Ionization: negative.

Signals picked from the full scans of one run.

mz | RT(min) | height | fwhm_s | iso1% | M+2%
469.776 | 18.59 | 1.4e1 | 3 | - | -
609.650 | 18.59 | 4.9e0 | 5 | - | -
688.645 | 18.59 | 2.0e0 | 4 | - | -
218.868 | 18.60 | 2.0e1 | 3 | - | -
150.914 | 18.60 | 9.1e0 | 5 | - | -
136.918 | 18.60 | 4.1e0 | 4 | - | -
352.858 | 18.60 | 1.3e1 | 6 | - | -
308.861 | 18.60 | 5.1e0 | 8 | - | -
611.143 | 18.60 | 4.1e0 | 6 | - | -
534.724 | 18.60 | 3.0e0 | 4 | - | -
306.858 | 18.60 | 3.0e0 | 3 | - | -
453.778 | 18.62 | 1.0e1 | 5 | - | -
104.924 | 18.63 | 3.0e0 | 4 | - | -
176.910 | 18.63 | 3.0e0 | 5 | - | -
484.699 | 18.63 | 2.0e0 | 5 | - | -
229.024 | 18.64 | 4.1e0 | 4 | - | -
306.771 | 18.64 | 3.0e0 | 3 | - | -
142.939 | 18.65 | 3.2e0 | 4 | - | -
217.864 | 18.66 | 2.1e1 | 3 | - | -
609.727 | 18.66 | 4.1e0 | 4 | - | -
210.941 | 18.66 | 4.1e0 | 7 | - | -
344.819 | 18.66 | 2.0e0 | 6 | - | -
183.016 | 18.67 | 1.8e1 | 9 | - | -
151.918 | 18.67 | 3.0e0 | 4 | - | -
377.827 | 18.68 | 3.0e0 | 4 | - | -
218.868 | 18.69 | 1.5e1 | 12 | - | -
180.899 | 18.69 | 1.3e1 | 6 | - | -
116.927 | 18.69 | 1.2e1 | 8 | - | -
128.930 | 18.69 | 6.1e0 | 4 | - | -
660.668 | 18.69 | 2.0e0 | 3 | - | -
480.746 | 18.70 | 5.1e0 | 4 | - | -
613.653 | 18.70 | 4.1e0 | 5 | - | -
307.857 | 18.71 | 1.7e1 | 12 | - | -
274.861 | 18.71 | 4.1e0 | 5 | - | -
162.895 | 18.71 | 1.4e1 | 4 | - | -
174.952 | 18.71 | 3.0e0 | 4 | - | -
363.780 | 18.71 | 2.0e0 | 6 | - | -
146.941 | 18.72 | 2.6e1 | 3 | - | -
162.983 | 18.72 | 1.5e1 | 10 | - | -
103.921 | 18.72 | 1.3e1 | 17 | - | -
